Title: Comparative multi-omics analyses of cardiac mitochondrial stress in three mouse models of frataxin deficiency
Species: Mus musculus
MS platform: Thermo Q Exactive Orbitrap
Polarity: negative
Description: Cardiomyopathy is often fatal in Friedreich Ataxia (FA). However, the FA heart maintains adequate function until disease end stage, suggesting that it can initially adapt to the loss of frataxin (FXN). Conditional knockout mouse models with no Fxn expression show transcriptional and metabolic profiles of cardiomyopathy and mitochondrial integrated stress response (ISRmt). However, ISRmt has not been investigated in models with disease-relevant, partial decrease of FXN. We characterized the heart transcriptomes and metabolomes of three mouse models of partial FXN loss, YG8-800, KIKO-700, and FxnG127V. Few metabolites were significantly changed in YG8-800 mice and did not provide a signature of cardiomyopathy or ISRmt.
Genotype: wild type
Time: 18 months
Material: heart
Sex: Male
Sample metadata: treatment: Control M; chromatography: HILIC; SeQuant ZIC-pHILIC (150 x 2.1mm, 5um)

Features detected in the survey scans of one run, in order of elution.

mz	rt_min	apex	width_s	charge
112.987	0.15	2.7e4	9	-
156.049	0.15	1.6e4	8	-
218.046	0.15	1.4e4	12	-
177.048	0.17	2.0e4	9	-
269.212	0.22	1.5e4	39	-
121.041	0.26	4.5e4	5	-
149.947	0.26	1.6e4	8	-
125.900	0.31	3.5e4	14	-
108.020	0.31	1.6e4	100	-
155.082	0.31	1.3e4	14	-
154.026	0.33	5.8e4	213	-
177.048	0.33	2.0e4	13	-
128.040	0.33	1.9e4	17	-
155.108	0.35	1.9e4	67	-
132.057	0.35	1.6e4	33	-
431.047	0.35	1.4e4	21	-
119.025	0.37	2.2e4	39	-
204.041	0.37	1.5e4	18	-
118.969	0.37	1.3e4	12	-
225.040	0.39	1.3e4	9	-
125.900	0.46	3.2e4	8	-
74.962	0.46	1.3e4	13	-
195.066	0.46	1.3e4	10	-
128.040	0.48	2.0e4	17	-
151.021	0.48	1.5e4	13	-
183.030	0.48	1.4e4	14	-
177.048	0.50	2.0e4	18	-
124.984	0.50	1.4e4	8	-
148.999	0.50	1.3e4	35	-
198.041	0.53	2.1e4	112	-
154.034	0.53	1.9e4	28	-
201.077	0.55	1.3e4	8	-
121.041	0.57	4.2e4	29	-
125.900	0.57	3.3e4	11	-
199.134	0.57	1.6e4	59	-
167.071	0.57	1.6e4	30	-
207.030	0.57	1.4e4	21	-
124.015	0.57	1.3e4	10	-
178.998	0.57	1.3e4	12	-
183.077	0.59	1.6e4	54	-
289.902	0.61	1.8e4	43	-
166.994	0.61	1.6e4	17	-
109.000	0.63	4.9e4	45	-
128.030	0.63	2.3e4	83	-
151.008	0.63	2.2e4	17	-
119.976	0.63	1.9e4	25	-
181.014	0.63	1.6e4	43	-
117.015	0.63	1.4e4	22	-
175.040	0.68	1.7e4	38	-
177.055	0.68	1.6e4	28	-
193.025	0.68	1.5e4	22	-
132.868	0.68	1.4e4	17	-
154.022	0.68	1.3e4	22	-
125.900	0.70	2.7e4	18	-
174.019	0.70	1.4e4	9	-
155.082	0.70	1.3e4	10	-
145.025	0.70	1.3e4	13	-
122.061	0.72	1.7e4	17	-
164.046	0.72	1.5e4	60	-
137.072	0.72	1.4e4	12	-
160.999	0.74	2.2e4	26	-
195.066	0.74	1.5e4	10	-
156.049	0.74	1.4e4	70	-
209.045	0.74	1.4e4	21	-
177.092	0.74	1.4e4	21	-
109.009	0.77	2.0e4	54	-
187.061	0.77	1.6e4	17	-
177.048	0.79	2.0e4	18	-
128.040	0.79	1.9e4	14	-
117.023	0.79	1.5e4	33	-
95.014	0.79	1.4e4	26	-
189.019	0.79	1.4e4	24	-
207.030	0.81	1.7e4	71	-
183.030	0.81	1.4e4	16	-
121.041	0.83	4.1e4	16	-
119.025	0.83	2.0e4	21	-
149.977	0.85	1.8e4	88	-
193.014	0.85	1.6e4	59	-
221.025	0.85	1.6e4	59	-
151.008	0.88	1.8e4	18	-
219.175	0.90	1.5e4	12	-
140.018	0.90	1.3e4	30	-
128.040	0.94	1.7e4	16	-
100.012	0.94	1.6e4	9	-
128.018	0.94	1.4e4	11	-
166.994	0.94	1.4e4	5	-
112.023	0.98	2.7e4	18	-
83.014	0.98	1.5e4	49	-
173.057	1.01	1.3e4	24	-
149.989	1.03	8.1e4	22	-
109.001	1.03	3.8e4	16	-
125.900	1.03	3.7e4	22	-
239.059	1.03	1.4e4	9	-
210.041	1.03	1.4e4	12	-
149.988	1.05	8.2e4	64	-
289.902	1.05	1.7e4	20	-
151.008	1.05	1.6e4	14	-
262.883	1.05	1.5e4	10	-
82.030	1.07	1.6e4	35	-
177.048	1.09	2.1e4	32	-
